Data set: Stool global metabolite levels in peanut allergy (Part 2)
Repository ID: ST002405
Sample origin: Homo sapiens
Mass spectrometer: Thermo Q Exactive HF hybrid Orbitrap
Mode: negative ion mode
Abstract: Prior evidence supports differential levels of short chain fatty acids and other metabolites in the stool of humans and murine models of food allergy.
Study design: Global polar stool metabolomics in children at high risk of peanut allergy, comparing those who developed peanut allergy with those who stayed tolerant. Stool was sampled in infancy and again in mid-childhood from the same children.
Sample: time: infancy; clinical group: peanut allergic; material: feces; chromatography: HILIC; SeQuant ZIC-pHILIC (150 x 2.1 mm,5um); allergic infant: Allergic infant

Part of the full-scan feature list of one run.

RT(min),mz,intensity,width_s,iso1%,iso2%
11.38,111.0079,1.8e5,11,-,-
11.38,121.0287,1.6e5,12,-,-
11.38,231.0620,1.5e5,14,-,-
11.38,91.0388,8.0e4,22,-,-
11.38,171.1383,6.9e4,8,-,-
11.38,117.0549,6.9e4,14,-,-
11.38,115.0393,6.5e4,9,-,-
11.38,129.0549,5.1e4,6,-,-
11.40,145.0499,2.3e5,24,-,-
11.40,304.0708,9.8e4,14,-,-
11.40,144.0661,5.7e4,10,-,-
11.40,391.1027,5.1e4,8,-,-
11.42,507.1502,2.2e5,17,-,-
11.42,175.0607,1.1e5,20,-,-
11.42,145.0611,5.3e4,4,-,-
11.42,195.0998,5.0e4,14,-,-
11.42,312.0950,5.0e4,14,-,-
11.44,249.0220,3.1e5,10,-,-
11.44,167.9966,1.0e5,14,-,-
11.44,96.9688,9.7e4,24,-,-
11.44,321.1189,9.5e4,14,-,-
11.44,115.0757,8.6e4,21,-,-
11.44,125.0060,8.0e4,7,-,-
11.44,436.1125,7.5e4,12,-,-
11.44,171.1386,6.2e4,21,-,-
11.44,142.0503,6.1e4,16,-,-
11.44,163.0494,5.6e4,10,-,-
11.47,261.0727,2.5e5,13,9,-
11.47,130.0866,2.1e5,34,5,-
11.47,196.0540,2.0e5,21,21,-
11.47,163.9993,1.4e5,16,-,-
11.47,114.0552,1.3e5,30,-,-
11.47,271.0037,7.2e4,13,-,-
11.47,74.9925,6.7e4,33,-,-
11.49,209.0452,2.9e5,14,-,-
11.49,123.9817,2.2e5,10,-,-
11.49,124.0318,2.1e5,8,-,-
11.49,217.0826,1.0e5,10,-,-
11.49,207.9892,8.6e4,16,-,-
11.49,654.2111,8.5e4,19,-,-
11.49,161.0824,7.4e4,6,-,-
11.49,217.0353,7.1e4,15,-,-
11.49,145.0611,6.8e4,10,-,-
11.49,205.0713,6.6e4,27,-,-
11.49,88.0545,6.5e4,13,-,-
11.49,129.0549,6.4e4,10,-,-
11.49,123.9014,4.7e4,13,-,-
11.52,364.1249,3.3e5,19,15,-
11.52,87.0078,2.1e5,24,-,-
11.52,239.0770,1.3e5,18,-,-
11.52,480.1395,5.1e4,14,-,-
11.55,187.1084,1.3e5,13,-,-
11.55,131.0705,1.0e5,7,-,-
11.55,91.0274,9.0e4,32,-,-
11.55,117.0548,4.9e4,7,-,-
11.57,223.1083,1.4e5,14,13,-
11.57,119.0342,6.1e4,10,-,-
11.59,89.0386,3.8e5,10,-,-
11.59,653.2082,2.9e5,19,-,-
11.59,216.0511,2.1e5,21,9,-
11.59,181.0713,1.3e5,41,-,-
11.59,96.9687,1.0e5,31,-,-
11.59,76.9689,9.0e4,13,-,-
11.59,249.1315,5.2e4,15,-,-
11.59,189.0404,4.9e4,23,-,-
11.61,115.0755,8.5e4,12,-,-
11.61,94.9960,8.2e4,10,-,-
11.61,96.9764,7.8e4,12,-,-
11.61,511.1779,7.3e4,15,-,-
11.61,243.0270,6.4e4,25,-,-
11.61,211.0243,5.0e4,15,-,-
11.64,90.9702,3.5e5,55,-,-
11.64,313.1141,1.4e5,28,-,-
11.66,219.0507,1.5e5,15,-,-
11.66,101.0234,1.3e5,31,-,-
11.66,95.9792,1.3e5,28,6,-
11.66,251.0769,1.0e5,15,-,-
11.66,173.0563,8.5e4,14,-,-
11.66,131.0455,7.7e4,16,-,-
11.66,250.0931,6.9e4,17,-,-
11.66,74.9927,6.8e4,11,-,-
11.66,173.0924,5.1e4,14,-,-
11.68,89.0082,3.7e5,6,-,-
11.68,146.0130,1.8e5,13,-,-
11.68,293.0513,1.1e5,12,12,-
11.68,340.1247,1.1e5,24,-,-
11.68,162.0767,1.0e5,11,-,-
11.68,145.0501,1.0e5,16,-,-
11.68,243.0984,7.7e4,17,-,-
11.68,101.0598,6.6e4,51,-,-
11.68,311.0633,4.8e4,14,-,-
11.71,154.0502,2.7e5,25,7,-
11.71,288.1089,2.1e5,30,17,-
11.71,130.0502,2.1e5,22,-,-
11.71,128.0348,1.9e5,16,-,-
11.71,184.0608,1.5e5,23,6,-
11.71,200.0559,1.1e5,14,-,-
11.71,131.0706,9.9e4,12,-,-
11.71,166.0537,9.5e4,19,-,-
11.71,127.0395,7.2e4,14,-,-
11.71,591.1888,6.2e4,21,35,-
11.71,117.0549,5.1e4,19,-,-
11.74,193.0171,2.3e5,16,-,-
11.74,675.2463,1.9e5,12,23,5
11.74,128.0343,1.6e5,12,-,-
11.74,76.9689,8.4e4,8,-,-
11.74,96.9764,8.2e4,16,-,-
11.74,223.0279,8.0e4,14,-,-
11.74,173.0931,5.6e4,8,-,-
11.74,124.0263,5.1e4,8,-,-
11.74,778.2625,4.8e4,18,-,-
11.74,78.9580,4.8e4,16,-,-
11.74,252.0181,4.7e4,14,-,-
11.77,168.0273,3.4e5,14,-,-
11.77,213.0070,2.9e5,46,-,-
11.77,144.9748,2.7e5,70,-,-
11.77,110.9844,2.4e5,12,-,-
11.77,146.0775,1.5e5,11,-,-
11.77,217.0349,1.2e5,14,-,-
11.77,328.0704,6.6e4,14,-,-
11.77,94.9965,6.5e4,31,-,-
11.77,633.2253,5.3e4,23,30,-
11.80,290.0702,1.7e5,16,13,-
11.80,174.0808,1.6e5,6,-,-
11.80,146.0762,1.6e5,6,-,-
11.80,173.9982,1.3e5,10,-,-
11.80,143.0345,9.1e4,22,-,-
11.80,286.1044,6.5e4,17,-,-
11.80,229.0020,5.2e4,21,-,-
11.82,703.2408,8.5e4,13,37,-
11.82,557.1838,5.2e4,13,-,-
11.85,177.0398,3.6e5,22,-,-
11.85,194.9964,2.6e5,45,-,-
11.85,186.0402,1.6e5,13,-,-
11.85,357.1192,1.5e5,13,21,-
11.85,124.5246,1.2e5,11,-,-
11.85,207.0505,7.3e4,21,-,-
11.88,87.0078,3.2e5,22,-,-
11.88,116.0479,8.5e4,10,-,-
11.88,159.0292,6.7e4,11,-,-
11.88,165.0402,6.4e4,27,-,-
11.88,162.0485,6.3e4,11,-,-
11.88,117.0185,6.1e4,36,-,-
11.88,244.0211,4.8e4,23,-,-
11.90,89.0382,3.6e5,14,-,-
11.90,266.0702,2.9e5,14,-,-
11.90,85.0284,2.0e5,6,-,-
11.90,102.0358,1.9e5,8,-,-
11.90,129.0183,1.8e5,9,-,-
11.90,116.0932,1.2e5,13,-,-
11.90,268.0753,1.2e5,17,-,-
11.90,173.9976,1.1e5,5,-,-
11.90,74.9927,6.9e4,14,-,-
11.90,124.0397,5.9e4,20,-,-
11.90,550.1754,5.5e4,22,-,-
11.90,261.0549,5.3e4,6,-,-
11.93,156.0295,2.4e5,7,-,-
11.93,121.0286,1.4e5,21,-,-
11.93,160.0608,1.0e5,9,-,-
11.93,323.0916,7.0e4,8,-,-
11.93,146.6399,6.7e4,14,-,-
11.93,544.1880,6.0e4,20,-,-
11.93,193.0179,5.5e4,8,-,-
11.93,151.0392,5.1e4,11,-,-
11.93,184.4788,4.7e4,14,-,-
11.96,102.0367,2.0e5,16,-,-
11.96,146.6065,1.9e5,9,-,-
11.96,115.0026,7.4e4,19,-,-
11.96,181.0136,7.2e4,14,-,-
11.96,147.4199,6.3e4,11,-,-
11.96,107.8790,5.7e4,9,-,-
11.96,272.0542,5.6e4,8,-,-
11.98,103.0391,2.3e5,23,-,-
11.98,157.1228,2.1e5,134,-,-
11.98,132.0024,1.9e5,15,-,-
11.98,146.9647,1.8e5,16,-,-
11.98,661.2308,1.8e5,14,-,-
11.98,147.0098,1.6e5,11,-,-
11.98,337.1139,1.6e5,20,-,-
11.98,131.0704,1.1e5,20,-,-
11.98,118.0502,9.5e4,11,-,-
11.98,287.0497,9.4e4,8,-,-
11.98,86.5156,7.2e4,12,-,-
11.98,216.0122,7.0e4,9,-,-
11.98,235.1700,5.5e4,8,-,-
12.01,264.1087,1.8e5,14,-,-
12.01,148.0649,1.5e5,16,-,-
12.01,251.0035,1.3e5,15,-,-
12.01,209.0295,7.3e4,9,-,-
12.01,91.0389,7.0e4,22,-,-
12.01,143.0707,6.5e4,15,-,-
12.01,187.9871,6.5e4,11,-,-
12.01,96.2240,5.1e4,9,-,-
12.03,85.0284,3.3e5,14,-,-
12.03,295.0669,2.9e5,14,-,-
12.03,132.0014,2.4e5,9,-,-
12.03,114.0552,1.4e5,32,-,-
12.03,225.0989,9.5e4,14,-,-
12.03,218.0127,7.6e4,9,-,-
12.03,819.2885,6.6e4,13,-,-
